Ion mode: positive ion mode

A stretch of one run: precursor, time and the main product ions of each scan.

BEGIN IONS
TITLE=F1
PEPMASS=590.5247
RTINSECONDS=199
198.956 850
200.954 429
224.924 280
226.949 999
226.960 438
244.950 280
265.185 412
288.864 289
288.968 272
304.976 333
305.008 394
306.907 351
323.850 298
336.969 289
339.123 403
346.858 272
353.916 394
396.936 324
406.480 359
449.049 403
464.908 289
467.043 420
467.061 570
473.063 272
499.092 298
505.680 324
558.406 307
572.280 280
END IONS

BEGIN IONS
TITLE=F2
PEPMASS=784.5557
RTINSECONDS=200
200.951 177
226.951 346
226.963 227
226.981 200
253.253 181
284.956 238
311.348 146
430.846 138
430.907 173
455.257 423
495.879 142
530.322 173
541.938 150
579.535 599
579.581 257
579.878 138
580.518 200
580.537 642
580.562 169
601.519 876
601.582 146
602.513 253
603.514 192
636.907 142
674.719 154
725.485 215
725.519 280
782.569 999
END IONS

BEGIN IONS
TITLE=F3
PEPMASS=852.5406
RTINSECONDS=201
198.951 136
202.966 139
226.953 999
226.976 166
242.926 143
250.937 122
253.247 204
253.945 173
256.963 241
267.926 122
279.947 122
288.916 143
371.171 122
377.329 116
579.535 506
596.925 122
601.503 207
601.525 571
602.515 347
664.859 146
668.813 119
713.945 129
725.525 469
734.650 133
784.585 894
784.619 224
784.649 126
785.574 350
END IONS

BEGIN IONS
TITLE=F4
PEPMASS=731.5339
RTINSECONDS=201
216.924 57
226.951 293
303.218 61
303.230 64
304.965 66
319.221 133
355.943 72
364.997 70
365.278 89
411.287 61
412.298 119
412.327 63
414.906 59
433.314 227
434.310 155
438.916 60
444.272 77
451.311 56
482.878 60
495.223 68
525.872 60
594.885 57
620.811 69
713.553 999
713.593 94
714.552 639
714.617 115
714.640 70
END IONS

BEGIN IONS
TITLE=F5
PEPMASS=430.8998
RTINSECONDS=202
224.931 46
226.952 999
226.970 198
227.952 125
228.168 46
240.213 61
243.063 52
243.887 59
244.893 58
284.938 54
291.991 47
293.967 52
294.886 103
300.801 47
304.847 73
304.931 103
307.030 46
314.815 51
316.868 88
317.016 51
335.924 51
357.977 47
362.865 127
363.934 75
366.929 47
371.149 47
384.944 47
399.257 51
END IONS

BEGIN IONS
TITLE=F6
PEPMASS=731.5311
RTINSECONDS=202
216.922 92
226.950 230
241.195 63
242.922 94
246.949 70
284.950 59
288.922 63
304.963 72
313.278 87
319.225 109
322.969 62
363.937 66
403.895 63
412.300 261
413.297 59
433.293 89
433.312 382
434.316 116
459.903 69
481.867 69
713.561 999
714.521 89
714.546 624
714.557 678
714.611 65
715.542 180
729.537 111
729.601 101
END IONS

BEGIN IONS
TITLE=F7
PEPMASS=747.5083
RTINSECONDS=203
217.014 88
226.950 999
242.926 137
256.962 132
262.924 103
312.931 103
312.954 93
329.230 139
404.914 105
420.736 98
424.899 117
467.285 100
467.314 100
472.892 117
497.876 85
520.853 98
521.870 98
546.860 85
553.861 90
575.874 90
605.322 85
608.873 85
635.220 139
640.834 105
656.233 88
692.823 137
714.849 90
745.530 481
END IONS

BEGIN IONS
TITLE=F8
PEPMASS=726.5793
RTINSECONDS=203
198.953 81
205.197 82
226.949 472
226.967 98
249.157 78
251.178 194
267.176 147
269.189 306
270.191 123
281.250 79
284.958 69
287.195 84
292.922 86
323.235 78
362.919 88
375.307 248
375.329 96
377.321 211
393.314 999
393.357 79
394.315 273
411.332 460
412.338 215
449.300 123
564.821 86
604.824 71
673.543 88
673.563 147
END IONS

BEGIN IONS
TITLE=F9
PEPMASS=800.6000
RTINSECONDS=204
210.975 88
214.929 108
216.138 90
216.925 124
226.954 999
226.994 116
227.976 90
228.951 147
256.965 124
262.925 225
272.946 191
284.962 139
288.912 93
288.929 103
336.926 137
407.824 106
431.922 121
497.850 93
527.190 103
547.295 90
586.838 93
631.756 157
648.117 93
663.869 101
732.851 108
758.533 101
795.801 90
800.595 196
END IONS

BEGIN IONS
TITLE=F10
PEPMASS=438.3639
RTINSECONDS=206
199.172 74
201.116 76
222.924 81
226.890 115
226.951 182
232.906 165
239.145 999
240.158 158
254.901 179
260.924 76
280.857 76
288.921 98
300.995 108
304.879 108
305.139 86
312.865 81
329.172 76
335.992 79
341.950 84
354.008 84
377.902 265
381.943 270
390.101 105
404.911 110
405.931 91
409.934 96
411.033 79
418.888 76
END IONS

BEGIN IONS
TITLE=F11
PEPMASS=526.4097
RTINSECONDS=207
198.954 179
200.959 212
202.955 147
225.905 143
226.944 265
226.962 367
229.115 126
250.934 130
256.964 208
257.007 139
271.908 155
288.926 163
297.806 130
302.822 171
305.961 135
327.203 999
327.235 188
328.207 347
334.811 143
375.995 130
377.252 135
411.865 151
449.849 130
465.840 216
469.330 216
471.789 232
485.800 163
495.898 188
END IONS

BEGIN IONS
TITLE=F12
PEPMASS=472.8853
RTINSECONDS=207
200.943 999
200.967 185
204.940 173
220.936 308
226.898 426
226.939 333
226.953 870
268.906 166
275.897 197
277.114 173
279.916 173
285.160 228
294.921 339
308.964 179
322.914 173
322.982 197
326.965 197
346.894 296
350.922 222
353.234 166
356.906 173
360.876 247
366.117 210
398.758 204
398.847 204
413.267 179
414.928 166
421.301 173
END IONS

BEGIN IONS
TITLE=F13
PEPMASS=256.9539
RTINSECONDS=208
195.972 378
199.040 675
200.964 729
203.110 891
203.911 621
205.188 756
208.963 702
212.970 810
213.151 378
214.960 891
220.933 594
221.154 675
223.134 513
224.167 621
224.178 378
226.117 621
228.099 999
233.015 675
240.049 378
255.233 756
END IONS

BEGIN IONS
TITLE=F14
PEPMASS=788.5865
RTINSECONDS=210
200.953 159
220.935 92
226.952 592
226.969 355
230.958 108
242.925 264
243.939 180
244.972 89
258.952 92
288.915 121
294.937 132
306.887 132
362.920 151
430.919 186
432.879 129
446.278 92
479.250 102
558.807 97
614.826 92
638.898 108
670.870 121
721.322 97
727.787 97
763.694 121
764.798 110
785.574 205
785.814 105
786.602 999
END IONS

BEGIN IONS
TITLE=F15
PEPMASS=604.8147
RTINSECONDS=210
198.960 192
216.920 184
218.918 216
226.954 999
226.966 384
234.922 220
236.924 280
262.925 324
268.947 136
288.952 160
306.884 172
378.867 156
388.935 176
422.898 136
423.891 148
424.899 220
424.904 268
449.953 140
472.890 136
479.887 136
487.850 136
492.949 180
519.865 184
535.829 220
536.845 336
544.810 140
586.236 136
588.701 224
END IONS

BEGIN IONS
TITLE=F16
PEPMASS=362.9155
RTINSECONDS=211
205.010 169
224.915 219
226.900 194
226.952 999
227.944 156
236.973 175
251.025 175
251.170 181
252.134 219
261.094 175
264.910 200
266.891 450
267.943 175
277.908 387
289.059 181
291.176 150
294.876 381
295.968 200
312.886 162
313.900 200
319.974 150
323.976 206
329.313 269
332.174 194
340.866 194
360.316 262
360.335 175
361.251 187
END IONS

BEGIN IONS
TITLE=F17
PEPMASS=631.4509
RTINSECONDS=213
220.937 276
226.954 999
262.918 193
268.894 281
284.954 199
288.928 403
294.917 243
296.893 177
341.213 265
362.931 524
372.912 177
391.141 177
399.912 193
410.934 182
428.910 281
452.922 276
455.830 199
482.830 182
493.900 210
495.872 259
498.833 309
501.092 177
501.887 193
506.993 353
537.810 177
537.828 204
616.813 188
628.816 177
END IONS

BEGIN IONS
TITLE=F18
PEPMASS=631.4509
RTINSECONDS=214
198.964 183
216.931 349
220.983 213
221.947 201
226.206 225
226.951 999
234.927 437
272.988 225
286.924 313
315.695 301
317.980 236
350.930 189
356.912 248
362.923 355
381.802 189
383.819 242
384.934 278
415.252 307
424.919 183
433.868 213
464.836 183
464.984 213
496.763 236
506.903 319
540.811 183
560.819 183
566.831 195
588.721 230
END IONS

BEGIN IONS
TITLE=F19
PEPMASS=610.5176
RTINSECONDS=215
200.950 57
226.953 67
245.227 60
263.235 67
313.274 999
313.308 54
314.278 188
337.277 705
338.278 169
575.511 862
575.543 82
576.509 423
577.515 70
END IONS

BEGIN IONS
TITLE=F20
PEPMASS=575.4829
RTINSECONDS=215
200.956 204
219.061 210
226.952 999
242.924 337
256.955 293
259.132 223
274.901 223
282.074 210
296.965 331
322.896 382
325.809 331
332.909 210
336.795 235
340.938 255
343.018 204
364.946 344
371.214 344
383.186 216
410.881 204
414.901 280
431.899 204
435.881 204
439.921 235
455.781 255
486.171 229
515.163 235
528.819 261
573.042 229
END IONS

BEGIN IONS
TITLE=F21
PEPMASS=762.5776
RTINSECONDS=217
208.948 106
218.929 185
226.953 999
243.948 169
288.923 182
294.948 208
355.080 109
371.320 126
398.908 109
422.891 139
462.859 119
467.864 116
488.793 139
513.854 122
521.922 132
566.185 119
571.936 126
599.503 126
615.441 109
622.586 149
636.413 109
647.727 109
668.828 142
675.797 142
676.938 129
733.265 109
754.954 119
759.566 112
END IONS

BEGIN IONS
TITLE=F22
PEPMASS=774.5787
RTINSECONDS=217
198.957 46
226.951 185
242.925 78
263.241 69
337.277 53
398.375 46
477.336 110
632.586 41
659.599 999
659.644 108
660.600 647
660.644 87
661.605 123
662.623 44
END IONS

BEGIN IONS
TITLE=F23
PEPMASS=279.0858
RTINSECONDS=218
196.003 409
196.056 161
198.990 101
201.048 999
201.088 131
201.940 76
202.051 126
202.073 161
203.003 520
206.085 81
212.896 116
219.026 116
219.058 792
219.087 81
220.060 177
221.965 101
223.096 141
232.982 111
235.148 172
237.940 146
238.073 126
241.008 146
245.259 146
250.174 131
254.749 76
264.101 121
276.230 101
END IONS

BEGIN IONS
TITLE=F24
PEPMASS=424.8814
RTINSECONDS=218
195.123 158
220.928 308
220.933 386
220.938 383
222.883 83
223.128 128
224.938 78
232.924 128
239.148 999
239.201 83
248.902 86
263.037 92
268.891 86
288.922 636
288.926 539
289.936 97
313.913 89
316.901 86
331.924 214
331.940 142
343.171 80
358.156 125
365.876 166
367.111 86
377.907 147
386.878 80
399.073 111
409.322 122
END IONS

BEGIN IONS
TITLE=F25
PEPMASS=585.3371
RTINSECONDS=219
212.916 113
216.919 161
226.953 999
271.133 113
286.926 175
288.913 168
314.997 120
330.830 182
334.960 124
348.869 130
363.924 110
371.232 155
378.880 172
392.879 134
413.890 134
450.843 182
450.908 127
456.828 110
463.906 113
473.921 172
484.884 196
489.909 110
491.887 172
492.898 124
496.831 110
517.859 155
583.510 137
585.342 384
END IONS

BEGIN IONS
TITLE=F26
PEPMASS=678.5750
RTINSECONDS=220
196.140 166
225.046 180
226.953 999
242.926 237
247.125 151
290.887 260
294.929 166
333.899 175
358.863 151
358.953 166
371.159 398
393.873 156
403.049 156
414.925 156
439.205 241
461.226 189
468.872 189
476.923 156
494.265 175
495.256 256
495.274 473
496.260 208
498.968 199
509.163 170
584.688 166
599.797 166
663.462 426
663.471 540
END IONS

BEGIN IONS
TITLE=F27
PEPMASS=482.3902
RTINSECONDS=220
199.150 119
200.949 151
216.924 103
218.932 148
226.951 135
226.966 164
246.942 184
277.055 110
278.893 271
280.901 106
283.176 999
283.222 126
299.939 106
317.960 126
342.901 100
381.944 103
385.990 116
410.912 113
421.310 100
423.235 103
435.842 161
435.848 235
439.372 122
459.895 103
465.369 216
471.796 100
480.246 126
480.820 106
END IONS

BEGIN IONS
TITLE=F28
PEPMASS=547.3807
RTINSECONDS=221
198.958 109
211.022 52
226.945 144
226.950 140
268.086 41
298.343 45
305.140 999
306.145 131
307.145 46
316.934 52
323.147 300
324.154 62
366.923 46
403.960 41
410.884 59
443.131 42
458.881 65
465.793 45
477.877 55
END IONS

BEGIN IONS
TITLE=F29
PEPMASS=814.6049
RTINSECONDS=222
200.946 74
216.936 97
226.953 999
227.119 60
253.966 89
278.895 63
287.928 60
408.857 65
408.928 102
409.188 61
443.895 61
450.905 61
465.245 60
482.805 67
487.141 61
490.868 89
491.896 73
555.862 82
563.859 95
678.604 333
678.636 123
678.670 110
679.592 87
679.611 143
687.866 84
747.791 69
781.722 69
811.612 82
END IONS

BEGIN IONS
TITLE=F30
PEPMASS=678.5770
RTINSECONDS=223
198.958 169
200.955 353
226.949 999
234.949 109
236.905 109
242.892 113
272.941 166
282.941 116
362.923 169
365.839 113
404.901 208
405.962 124
407.864 113
430.837 162
439.205 205
488.909 113
495.267 261
496.263 127
513.819 113
539.932 113
540.882 127
541.876 148
544.909 113
546.899 134
565.842 116
602.146 124
663.450 127
663.539 124
END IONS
